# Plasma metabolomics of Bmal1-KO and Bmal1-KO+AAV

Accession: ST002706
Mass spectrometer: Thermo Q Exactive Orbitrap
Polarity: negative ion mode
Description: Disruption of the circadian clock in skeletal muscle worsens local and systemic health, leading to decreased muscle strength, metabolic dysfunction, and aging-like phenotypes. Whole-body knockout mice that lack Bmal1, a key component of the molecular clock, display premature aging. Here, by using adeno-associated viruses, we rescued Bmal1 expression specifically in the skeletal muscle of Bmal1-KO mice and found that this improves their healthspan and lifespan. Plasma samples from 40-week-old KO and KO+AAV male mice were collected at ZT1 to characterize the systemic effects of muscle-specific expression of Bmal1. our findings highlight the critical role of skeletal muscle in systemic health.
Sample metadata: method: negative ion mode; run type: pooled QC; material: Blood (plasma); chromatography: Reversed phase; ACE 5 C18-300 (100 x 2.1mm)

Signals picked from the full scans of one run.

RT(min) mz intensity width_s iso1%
9.67 189.113 2.3e5 5 10
9.68 157.087 2.3e5 6 8
9.70 173.118 1.8e5 4 10
9.84 171.103 2.9e5 17 10
9.86 159.102 5.0e5 4 9
9.86 145.052 4.1e5 3 8
9.89 144.045 2.3e5 3 -
10.00 248.960 3.1e5 84 -
10.00 201.113 1.4e6 3 11
10.02 187.134 3.0e5 3 11
10.11 155.107 3.8e5 3 13
10.11 199.097 2.6e5 3 19
10.12 373.075 2.4e5 3 -
10.12 141.049 1.4e8 3 8
10.12 305.088 1.7e7 4 16
10.12 209.037 4.0e6 4 9
10.12 91.003 3.6e6 975 3
10.12 277.024 7.4e5 6 -
10.12 208.030 1.9e5 4 -
10.12 140.043 6.1e6 3 -
10.12 97.059 1.5e6 3 7
10.12 469.126 5.8e5 2 22
10.12 271.007 3.8e5 3 9
10.12 633.164 1.9e5 2 30
10.13 304.082 1.5e6 4 -
10.13 199.008 3.4e5 5 -
10.18 226.027 4.3e5 9 -
10.18 171.102 2.0e5 5 10
10.20 173.118 4.4e6 4 9
10.20 241.105 5.0e5 4 11
10.23 174.956 1.5e6 339 4
10.23 137.024 2.6e5 12 8
10.23 158.978 4.8e5 351 13
10.30 213.113 2.1e5 3 11
10.33 239.092 3.3e5 5 14
10.39 159.102 3.2e5 4 8
10.42 251.096 9.9e5 3 11
10.43 180.973 4.1e5 52 -
10.58 215.129 1.6e6 3 13
10.58 237.111 1.8e5 3 13
10.66 171.103 3.2e5 3 10
10.66 157.012 2.0e5 51 -
10.68 242.176 1.0e6 3 14
10.70 173.118 7.5e5 4 10
10.75 316.947 1.9e5 50 -
10.77 225.149 3.2e5 3 15
10.78 267.087 2.9e5 3 15
10.91 248.960 3.3e5 51 6
11.02 315.117 4.3e5 4 -
11.03 288.098 3.8e5 3 -
11.03 434.101 2.2e5 4 18
11.03 156.066 6.3e7 3 8
11.03 230.139 2.9e7 3 12
11.03 298.127 6.3e6 3 13
11.03 483.268 2.5e6 2 23
11.03 366.114 8.6e5 4 15
11.03 461.286 5.5e5 2 29
11.03 551.255 2.7e5 2 23
11.03 157.064 2.6e5 3 -
11.03 360.097 2.5e5 3 13
11.04 326.127 2.0e5 3 18
11.06 187.134 2.2e6 3 10
11.06 255.121 2.4e5 3 15
11.08 298.943 3.1e5 3 6
11.09 329.233 9.9e5 3 19
11.11 203.129 2.2e5 3 13
11.12 229.144 1.9e6 3 10
11.12 251.126 2.2e5 3 16
11.21 329.233 1.1e6 3 20
11.21 173.118 3.4e5 6 10
11.22 215.165 3.7e5 3 13
11.26 180.079 2.2e5 4 -
11.26 179.071 1.9e6 3 5
11.26 264.049 1.9e5 3 12
11.27 247.058 6.6e5 3 12
11.31 239.059 3.0e5 3 -
11.32 288.145 3.6e5 3 16
11.32 214.072 2.4e5 3 10
11.32 215.010 1.9e5 3 10
11.40 165.092 4.5e5 3 10
11.40 316.947 2.0e5 164 -
11.43 288.145 2.7e5 3 16
11.43 214.072 2.5e5 3 10
11.45 187.134 5.2e5 3 11
11.50 185.118 2.2e5 3 12
11.55 221.082 3.8e5 3 14
11.63 243.160 1.8e6 3 14
11.63 265.142 2.1e5 3 14
11.66 289.105 3.3e5 3 15
11.67 221.118 4.9e5 3 15
11.68 179.071 7.9e5 3 8
11.68 247.058 2.9e5 3 12
11.71 201.149 9.1e5 3 13
11.76 251.092 6.1e5 3 18
11.76 207.102 5.3e5 3 12
11.78 329.233 1.1e6 4 19
11.79 253.144 4.9e5 3 15
11.83 201.149 4.6e5 3 12
11.90 193.087 2.9e5 3 12
11.99 249.077 2.4e5 3 16
12.07 411.322 2.6e5 3 26
12.11 257.176 1.6e6 3 15
12.11 279.157 1.9e5 3 15
12.13 201.149 2.9e5 3 11
12.22 177.092 2.1e5 3 13
12.23 236.142 2.8e5 3 14
12.23 293.176 2.7e6 3 19
12.23 361.163 3.1e5 3 19
12.29 309.170 5.0e5 3 20
12.31 243.196 2.5e5 3 15
12.32 207.139 3.4e5 4 14
12.39 215.165 3.9e5 4 13
12.58 271.191 7.6e5 3 17
12.69 191.108 8.6e5 3 12
12.72 239.129 9.4e5 3 15
12.73 307.116 1.8e5 3 18
12.78 215.165 2.4e5 3 15
12.78 311.186 2.3e5 3 21
12.78 129.976 1.9e5 197 -
12.87 293.176 4.8e6 3 19
12.87 361.163 4.8e5 3 19
12.88 315.254 2.8e5 3 19
12.90 313.078 2.6e5 3 31
12.96 265.148 9.3e5 5 13
13.03 229.181 6.4e5 3 16
13.05 263.165 4.2e5 3 17
13.06 285.207 5.5e5 3 18
13.06 315.254 4.6e5 3 20
13.17 229.181 2.4e5 4 17
13.24 293.176 4.1e5 3 19
13.29 266.103 2.3e5 3 14
13.30 309.174 4.2e5 4 17
13.33 277.180 3.9e5 3 16
13.34 277.144 2.9e5 6 18
13.39 257.175 2.0e5 3 14
13.41 194.082 1.4e7 3 11
13.43 353.200 2.8e5 4 19
13.52 299.222 2.0e5 3 21
13.64 277.144 1.5e6 3 18
13.65 311.168 2.7e5 16 20
13.83 852.571 2.2e5 114 -
13.91 851.563 4.3e5 114 -
13.97 850.560 8.0e5 114 -
14.00 165.041 4.5e5 3 -
14.08 221.154 7.3e6 3 16
14.09 293.179 3.0e5 6 16
14.22 269.131 1.2e6 80 16
14.25 325.184 2.1e5 19 -
14.30 233.154 2.1e6 3 16
14.40 235.170 1.9e5 3 20
14.76 190.928 7.0e5 124 -
14.77 878.591 2.8e5 116 -
14.77 802.560 4.9e6 134 48
14.77 828.575 1.6e6 97 51
14.77 800.545 3.7e5 107 50
14.77 205.159 2.6e5 2 17
14.85 146.938 8.3e5 121 -
14.86 568.361 2.0e5 6 29
14.91 239.060 4.3e5 3 -
14.93 311.201 7.9e5 3 23
15.06 249.149 3.5e5 3 15
15.19 870.547 2.6e5 158 -
15.32 250.144 6.1e5 3 15
15.32 747.567 2.3e5 52 -
15.53 856.603 2.3e5 186 -
15.57 855.594 3.6e5 140 -
15.59 854.591 6.8e5 140 -
15.75 239.060 3.6e5 3 -
15.92 486.398 1.8e5 107 -
16.74 313.078 2.9e5 3 24
16.84 117.019 1.9e5 196 -
16.89 826.560 1.5e6 29 -
16.91 830.591 2.3e6 90 48
16.91 827.563 7.7e5 31 -
16.92 157.012 3.4e5 26 -
16.96 173.118 2.9e5 184 11
16.96 131.071 1.8e5 188 -
16.97 115.921 5.4e5 20 -
16.97 144.923 5.0e5 21 -
17.00 116.928 1.8e6 21 -
17.00 117.928 2.2e5 19 8
17.00 100.933 2.6e5 18 -
17.00 852.575 2.4e5 24 -
17.01 106.041 4.1e6 1 -
17.01 146.938 3.1e6 1 -
17.01 190.928 2.3e6 1 -
17.01 83.025 1.9e6 1 -
17.01 109.040 5.4e5 1 -
17.01 146.923 4.4e5 1 -
17.01 102.948 3.9e5 1 -
17.01 124.051 3.5e5 1 -
17.01 122.036 3.2e5 2 -
17.01 136.051 2.8e5 1 -
17.01 110.036 2.5e5 1 -
17.01 145.051 2.5e5 18 9
17.01 192.928 2.4e5 17 -
17.01 120.057 2.0e5 1 -
17.01 107.025 2.0e5 1 -
17.01 132.057 1.9e5 2 -
17.01 148.051 1.9e5 1 -
17.01 131.036 1.8e5 3 -
17.01 134.036 1.8e5 2 -
17.01 163.062 1.8e5 1 -
17.02 90.009 6.0e5 1 -
17.02 120.020 3.8e5 1 4
17.02 116.025 2.8e5 2 5
17.02 80.001 2.7e5 2 4
17.02 118.005 2.1e5 1 5
17.02 93.009 1.9e5 2 4
17.02 89.014 1.8e5 1 6
17.03 84.009 1.9e6 4 3
17.12 73.016 3.2e5 7 -
